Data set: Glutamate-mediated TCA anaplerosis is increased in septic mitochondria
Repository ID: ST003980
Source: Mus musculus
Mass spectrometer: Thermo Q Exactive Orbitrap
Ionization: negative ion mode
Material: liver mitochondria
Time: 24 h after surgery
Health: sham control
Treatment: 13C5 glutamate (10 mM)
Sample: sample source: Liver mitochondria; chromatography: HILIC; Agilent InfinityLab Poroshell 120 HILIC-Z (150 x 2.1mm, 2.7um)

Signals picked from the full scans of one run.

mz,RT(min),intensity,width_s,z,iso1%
354.285,23.79,4.1e5,9,-,-
128.108,23.81,2.3e6,2,-,-
270.172,23.81,2.4e5,12,-,-
168.990,23.82,2.4e6,19,-,-
390.152,23.86,1.3e6,8,1,21
566.455,23.86,4.7e5,8,1,36
227.143,23.86,4.5e5,8,1,16
475.281,23.87,1.1e6,6,1,26
170.119,23.87,8.4e5,8,1,10
453.298,23.87,7.4e5,6,1,25
386.256,23.87,2.7e5,7,1,20
126.093,23.87,2.1e5,7,-,-
408.238,23.88,5.0e5,9,1,26
436.221,23.88,4.2e5,7,1,13
254.141,23.88,3.2e5,9,1,24
311.123,23.88,2.7e5,8,-,-
296.188,23.88,2.6e5,6,1,19
388.271,23.88,2.5e5,9,1,23
352.175,23.88,2.4e5,8,1,26
139.077,23.89,4.0e6,3,-,-
472.156,23.89,2.7e5,8,1,24
299.027,23.96,2.8e5,7,-,-
281.188,23.97,2.0e5,9,-,-
197.119,23.99,2.7e5,11,1,15
212.138,24.01,4.4e6,6,-,-
129.092,24.01,2.5e5,26,-,-
211.129,24.01,2.4e5,14,-,-
293.138,24.03,7.4e5,13,1,17
469.031,24.04,2.0e5,101,-,-
194.156,24.07,7.7e5,8,1,13
71.050,24.07,2.9e5,13,-,-
140.080,24.08,3.4e6,10,1,5
110.976,24.08,2.3e6,5,-,-
318.185,24.08,3.1e5,6,-,-
97.066,24.08,3.0e5,16,-,-
342.229,24.09,5.4e5,8,1,23
139.080,24.10,2.6e5,4,-,-
85.030,24.11,2.4e6,15,1,4
111.082,24.11,2.3e5,26,-,-
99.045,24.11,2.2e5,19,-,-
241.157,24.11,1.9e5,8,-,-
230.987,24.14,2.2e5,7,-,-
103.040,24.15,3.5e6,27,-,-
185.119,24.16,6.2e5,13,1,14
215.129,24.19,7.1e5,8,1,12
276.128,24.19,2.2e5,7,-,-
256.156,24.20,1.9e5,9,-,-
196.098,24.24,1.4e6,8,1,11
110.976,24.26,2.5e6,12,-,-
243.172,24.26,8.8e5,12,1,13
200.946,24.27,1.9e5,59,-,-
200.166,24.30,3.7e5,9,-,-
399.324,24.31,3.8e6,19,1,24
339.302,24.31,3.8e6,16,1,20
266.177,24.31,1.7e6,9,1,15
353.282,24.31,8.0e5,9,1,19
375.280,24.31,7.1e5,19,-,-
264.138,24.31,3.3e5,9,1,17
282.172,24.31,2.8e5,9,1,18
377.277,24.31,2.4e5,14,1,25
499.413,24.32,4.3e5,15,1,33
231.115,24.32,3.6e5,6,-,-
207.151,24.32,3.6e5,12,-,-
443.351,24.32,2.6e5,12,-,-
319.217,24.32,1.9e5,12,-,-
288.182,24.33,4.2e6,9,1,15
283.240,24.35,5.8e5,12,1,20
249.125,24.35,4.3e5,6,1,14
204.104,24.35,2.6e5,6,-,-
343.261,24.36,1.9e6,11,1,22
212.166,24.39,8.1e5,11,1,17
355.261,24.39,8.1e5,12,1,20
227.130,24.40,9.2e5,9,-,-
215.129,24.40,8.3e5,8,1,13
295.240,24.40,2.2e5,12,1,26
214.146,24.42,2.2e5,18,-,-
237.112,24.42,2.0e5,6,1,17
296.185,24.43,2.0e5,52,-,-
300.255,24.45,2.5e6,10,1,16
358.261,24.45,4.4e5,9,1,25
140.108,24.45,2.8e5,50,-,-
214.182,24.47,2.6e6,171,-,-
103.040,24.49,4.0e6,43,-,-
216.161,24.49,1.7e6,12,1,12
185.044,24.49,7.0e5,166,-,-
221.083,24.49,2.9e5,12,-,-
427.020,24.50,1.9e5,59,-,-
230.177,24.53,4.5e5,14,-,-
181.010,24.53,2.2e5,58,-,-
217.145,24.56,7.2e5,8,1,14
206.119,24.57,2.6e5,11,-,-
242.177,24.58,1.3e6,8,1,15
284.252,24.62,3.5e5,5,-,-
284.267,24.62,2.9e5,11,-,-
170.155,24.63,9.9e5,8,1,12
324.144,24.63,7.7e5,8,1,17
129.092,24.63,5.1e5,7,-,-
513.429,24.63,2.6e5,9,1,28
240.161,24.64,1.2e6,8,1,15
448.267,24.64,8.3e5,9,1,25
208.135,24.64,7.9e5,10,1,13
494.335,24.64,4.4e5,9,1,25
446.387,24.64,2.4e5,9,1,33
591.510,24.64,2.0e5,6,1,48
366.264,24.65,3.6e6,9,1,20
144.103,24.65,4.2e5,14,-,-
569.528,24.65,3.0e5,6,1,36
285.257,24.65,2.1e5,6,-,-
297.219,24.66,3.9e5,8,1,19
353.282,24.71,9.8e5,9,1,20
300.255,24.72,2.6e6,9,1,19
241.157,24.72,4.5e5,8,1,13
214.182,24.74,2.7e6,16,-,-
274.203,24.74,1.2e6,9,1,17
223.096,24.74,6.6e5,9,1,10
169.124,24.74,4.3e5,8,-,-
155.119,24.74,2.2e5,12,-,-
142.124,24.75,1.4e6,8,-,-
223.146,24.75,4.8e5,7,1,15
428.315,24.75,2.4e5,10,1,23
141.092,24.76,1.3e6,12,1,10
244.156,24.76,4.2e5,19,1,15
298.203,24.82,4.3e5,7,1,17
228.161,24.83,8.3e5,7,1,13
345.016,24.83,5.6e5,60,-,-
263.013,24.84,4.9e5,59,-,-
185.130,24.85,5.0e5,8,-,-
229.156,24.87,2.3e5,7,-,-
171.122,24.89,1.3e6,2,1,6
472.156,24.89,5.3e5,16,-,-
264.161,24.89,2.3e5,7,-,-
430.145,24.89,2.0e5,20,-,-
376.136,24.90,2.8e5,12,-,-
390.152,24.91,3.8e6,14,1,19
249.033,24.91,8.8e5,6,1,14
226.139,24.91,6.6e5,6,-,-
566.455,24.91,4.8e5,10,-,-
639.286,24.91,2.5e5,9,-,-
497.262,24.91,2.0e5,7,-,-
110.976,24.92,2.7e6,5,1,1
557.284,24.92,1.8e6,7,1,33
973.540,24.92,1.2e6,6,1,55
294.133,24.92,8.6e5,10,-,-
352.175,24.92,7.7e5,9,1,21
155.033,24.92,7.6e5,10,-,-
311.123,24.92,6.0e5,9,-,-
284.104,24.92,5.2e5,8,1,21
573.278,24.92,3.2e5,7,1,31
386.256,24.92,3.0e5,8,-,-
262.122,24.92,2.7e5,7,-,-
657.371,24.92,2.0e5,7,1,37
724.412,24.93,4.4e6,6,1,39
182.155,24.93,1.3e6,8,1,15
408.238,24.93,1.0e6,10,1,21
346.095,24.93,3.6e5,9,-,-
493.330,24.93,2.4e5,6,-,-
436.221,24.94,1.0e6,9,-,-
128.108,24.94,8.9e5,7,1,10
126.129,24.94,6.2e5,5,-,-
266.177,24.94,5.8e5,13,1,19
322.164,24.94,5.2e5,8,-,-
227.143,24.94,4.9e5,5,-,-
806.414,24.94,2.4e5,7,1,45
296.188,24.94,2.0e5,7,-,-
124.041,24.94,5.3e5,3,-,-
567.459,24.94,1.9e5,10,-,-
240.161,24.95,3.2e6,3,-,-
489.296,24.95,2.1e5,5,-,-
210.145,24.96,2.9e6,5,-,-
381.240,24.96,2.3e5,5,1,25
221.119,24.96,1.9e5,6,-,-
437.304,24.97,1.5e6,7,1,32
126.129,24.97,5.3e5,5,1,16
210.142,24.97,5.0e5,8,-,-
73.029,24.97,4.1e5,4,-,-
490.241,24.97,2.6e5,13,-,-
209.265,24.97,2.1e5,4,-,-
240.161,24.99,4.3e6,6,1,14
292.154,24.99,1.6e6,10,1,19
211.148,24.99,1.4e6,9,1,10
269.089,24.99,1.2e6,71,1,10
124.041,24.99,1.0e6,3,1,7
73.028,24.99,3.1e5,2,-,-
209.266,24.99,2.7e5,7,-,-
211.041,24.99,2.6e5,7,-,-
246.127,25.00,3.8e5,10,-,-
274.104,25.00,3.1e5,14,-,-
152.072,25.01,4.8e5,9,-,-
258.172,25.01,3.5e5,7,1,25
209.068,25.02,8.2e5,73,-,-
282.172,25.02,8.1e5,13,-,-
200.130,25.02,5.4e5,8,-,-
154.088,25.02,4.8e5,13,-,-
210.156,25.03,2.0e6,7,-,-
199.135,25.03,1.5e6,11,1,16
156.103,25.03,1.2e6,5,-,-
244.156,25.03,5.6e5,7,1,15
210.139,25.03,4.6e5,2,1,15
210.164,25.03,3.7e5,3,-,-
166.088,25.03,2.1e5,10,-,-
214.182,25.04,1.6e6,6,-,-
210.159,25.04,4.5e5,6,-,-
301.178,25.05,2.1e5,9,1,24
156.103,25.07,1.4e6,3,-,-
366.264,25.08,3.6e5,20,-,-
87.045,25.17,4.6e6,3,-,-
110.976,25.18,3.2e6,15,-,-
574.388,25.18,2.7e5,6,-,-
212.130,25.19,2.1e5,26,-,-
347.235,25.20,1.3e6,8,1,18
285.256,25.20,2.2e5,137,-,-
185.119,25.20,1.9e5,17,-,-
312.183,25.23,5.2e5,7,1,17
415.319,25.27,1.9e5,10,1,25
353.282,25.29,1.0e6,8,1,19
142.124,25.29,1.0e6,8,-,-
200.166,25.29,9.0e5,8,1,10
387.027,25.29,7.1e5,174,-,-
227.091,25.30,3.3e5,175,-,-
110.976,25.31,3.2e6,8,-,-
305.024,25.31,1.5e6,184,-,-
127.002,25.31,1.2e6,213,-,-
96.960,25.31,1.0e6,330,-,-
224.024,25.31,2.0e5,188,-,-
227.130,25.36,4.7e5,9,1,14
264.159,25.36,3.1e5,7,1,14
324.180,25.37,4.0e5,6,-,-
237.162,25.37,3.0e5,8,1,16
284.188,25.37,2.0e5,10,-,-
241.106,25.38,2.4e6,183,-,-
87.045,25.40,4.6e6,2,-,-
142.020,25.40,9.9e5,218,-,-
343.261,25.40,6.0e5,9,1,21
311.149,25.40,2.6e5,8,-,-
229.145,25.41,2.9e6,7,1,12
242.110,25.41,2.8e5,36,-,-
325.175,25.41,2.1e5,7,-,-
110.976,25.42,3.0e6,5,-,-
296.188,25.42,3.5e5,13,1,22
243.172,25.43,2.5e6,8,1,13
138.093,25.43,3.0e5,8,-,-
254.177,25.44,1.9e5,8,-,-
334.020,25.45,3.5e5,6,-,-
296.188,25.45,3.2e5,10,-,-
311.199,25.46,4.4e6,8,1,16
165.979,25.46,1.2e6,6,1,6
150.002,25.46,1.0e6,6,1,9
252.017,25.46,5.4e5,6,1,13
298.203,25.47,3.2e6,7,1,16
323.110,25.47,4.1e5,160,-,-
373.272,25.47,3.5e5,8,-,-
215.129,25.48,3.0e5,34,1,17
210.146,25.48,2.3e5,8,-,-
380.207,25.48,2.0e5,8,-,-
268.193,25.51,6.0e5,10,1,16
140.108,25.51,5.7e5,12,1,9
293.138,25.51,2.9e5,8,-,-
236.097,25.52,2.9e6,7,1,10
231.161,25.52,1.2e6,7,1,15
233.117,25.54,6.5e5,7,1,11
173.119,25.55,8.7e5,9,1,10
213.150,25.56,3.0e5,10,-,-
280.193,25.56,6.6e5,11,1,18
158.119,25.58,1.3e6,12,1,8
227.072,25.58,2.1e5,8,-,-
347.235,25.59,1.7e6,8,1,23
239.141,25.59,6.4e5,6,1,12
310.164,25.59,3.7e5,8,1,17
309.180,25.59,2.8e5,25,-,-
227.177,25.62,3.1e6,22,1,13
209.096,25.62,3.9e5,8,-,-
241.165,25.62,3.4e5,11,-,-
184.171,25.62,2.0e5,8,-,-
268.156,25.62,2.0e5,8,-,-
258.172,25.63,2.2e5,7,-,-
340.250,25.64,3.0e6,7,1,20
87.045,25.65,4.2e6,2,-,-
253.145,25.65,5.1e5,7,1,16
209.155,25.65,2.8e5,7,-,-
256.156,25.68,4.1e5,8,1,16
415.319,25.68,2.9e5,8,1,28
223.096,25.69,1.2e6,8,-,-
330.230,25.69,3.8e5,9,1,17
294.245,25.69,1.9e5,8,-,-
141.092,25.70,3.8e6,9,1,8
283.240,25.70,6.9e5,11,1,21
297.256,25.71,1.9e5,11,-,-
305.099,25.72,2.8e5,8,-,-
214.182,25.73,2.7e6,314,-,-
367.298,25.73,9.5e5,9,1,23
268.229,25.73,2.8e5,8,1,22
287.144,25.76,6.0e5,25,-,-
299.271,25.76,4.0e5,14,1,20
166.088,25.76,3.3e5,9,-,-
165.129,25.76,2.6e5,11,-,-
110.976,25.77,3.6e6,22,-,-
103.040,25.77,3.5e6,237,-,-
239.177,25.77,2.1e6,8,1,13
183.139,25.77,6.7e5,10,1,12
89.025,25.77,6.4e5,220,-,-
193.087,25.77,2.2e5,12,-,-
455.314,25.77,2.0e5,6,1,30
359.292,25.77,1.9e5,14,-,-
224.130,25.77,1.9e5,51,-,-
223.021,25.78,2.5e6,80,-,-
208.102,25.79,1.5e6,2,-,-
310.164,25.80,4.4e5,7,1,15
228.161,25.81,3.8e6,8,1,13
98.061,25.82,9.6e5,37,-,-
284.188,25.82,5.9e5,9,1,15
212.166,25.82,4.5e5,12,-,-
185.119,25.82,3.9e5,8,-,-
131.072,25.82,2.3e5,8,-,-
380.207,25.86,5.0e5,6,1,21
277.145,25.88,3.9e5,6,1,18
307.115,25.88,2.3e5,7,-,-
252.161,25.88,2.1e5,9,-,-
143.108,25.89,3.8e6,8,1,9
225.112,25.89,8.4e5,8,1,13
345.016,25.90,5.8e5,180,-,-
304.066,25.90,3.6e5,7,1,19
193.091,25.91,7.6e5,7,1,9
185.044,25.92,7.2e5,184,-,-
172.098,25.92,4.8e5,41,-,-
312.183,25.92,2.9e5,8,1,17
293.188,25.93,8.0e5,9,1,17
281.224,25.93,4.4e5,14,-,-
252.198,25.94,2.4e5,8,-,-
296.188,25.98,7.4e5,11,-,-
303.193,25.98,2.0e5,9,-,-
297.219,25.98,1.9e5,18,-,-
305.083,25.99,3.6e5,13,1,20
404.257,25.99,3.0e5,8,1,30
371.256,25.99,2.6e5,11,-,-
170.119,26.01,1.5e6,8,1,9
222.114,26.01,2.0e5,19,-,-
322.164,26.02,2.6e6,6,1,16
404.168,26.02,7.4e5,6,1,18
314.198,26.03,5.8e5,7,1,18
188.112,26.04,3.3e5,6,-,-
209.155,26.05,1.4e6,6,1,15
253.145,26.05,1.1e6,6,1,15
236.079,26.05,2.7e5,7,-,-
325.214,26.06,1.9e5,11,-,-
257.188,26.07,2.5e5,13,-,-
110.976,26.08,3.4e6,19,-,-
427.356,26.08,3.2e5,10,1,29
279.161,26.08,2.8e5,6,-,-
367.334,26.08,2.6e5,9,-,-
427.020,26.11,1.9e5,157,-,-
321.129,26.12,1.9e6,11,1,17
596.289,26.12,2.2e5,6,1,33
294.185,26.15,3.9e5,11,-,-
342.302,26.15,3.3e5,8,1,23
359.256,26.15,2.4e5,12,1,20
272.188,26.16,1.9e5,11,-,-
215.185,26.17,3.7e5,226,-,-
286.203,26.18,1.4e6,11,1,16
318.229,26.18,8.1e5,11,1,17
417.335,26.18,2.1e5,65,-,-
339.230,26.19,3.7e5,7,-,-
512.270,26.19,3.5e5,6,1,28
226.182,26.20,3.8e6,11,1,15
110.976,26.20,3.5e6,20,-,-
343.261,26.20,1.6e6,9,1,20
283.240,26.20,8.7e5,9,1,17
296.188,26.20,6.5e5,11,-,-
280.160,26.20,4.2e5,248,-,-
319.217,26.20,2.8e5,7,1,15
286.167,26.21,2.5e5,6,-,-
298.276,26.22,3.1e5,10,-,-
208.135,26.24,5.5e5,11,1,13
252.074,26.24,4.6e5,7,-,-
187.134,26.24,3.6e5,8,-,-
380.207,26.25,8.2e5,6,1,17
498.291,26.25,5.0e5,5,1,26
230.177,26.26,3.2e6,17,1,14
145.087,26.26,2.8e6,8,1,8
266.154,26.26,1.9e5,13,-,-
462.210,26.27,1.9e5,6,-,-
127.077,26.30,1.9e5,11,-,-
227.130,26.31,3.8e6,7,1,13
223.021,26.31,2.6e6,133,-,-
183.139,26.31,1.2e6,8,1,13
281.144,26.31,7.2e5,5,1,13
213.150,26.31,6.5e5,9,1,12
102.056,26.31,2.1e5,22,-,-
243.125,26.31,2.0e5,8,-,-
241.050,26.32,3.5e5,5,-,-
315.182,26.32,3.5e5,6,1,18
363.230,26.33,2.3e5,7,-,-
263.013,26.34,5.7e5,181,1,10
225.112,26.36,4.2e5,7,1,13
143.108,26.37,2.3e6,8,1,8
282.208,26.37,9.7e5,11,1,17
296.188,26.38,4.3e5,9,-,-
371.256,26.39,5.5e5,8,1,18
223.135,26.43,2.4e5,8,-,-
296.187,26.44,4.1e5,4,-,-
215.166,26.44,3.5e5,9,1,13
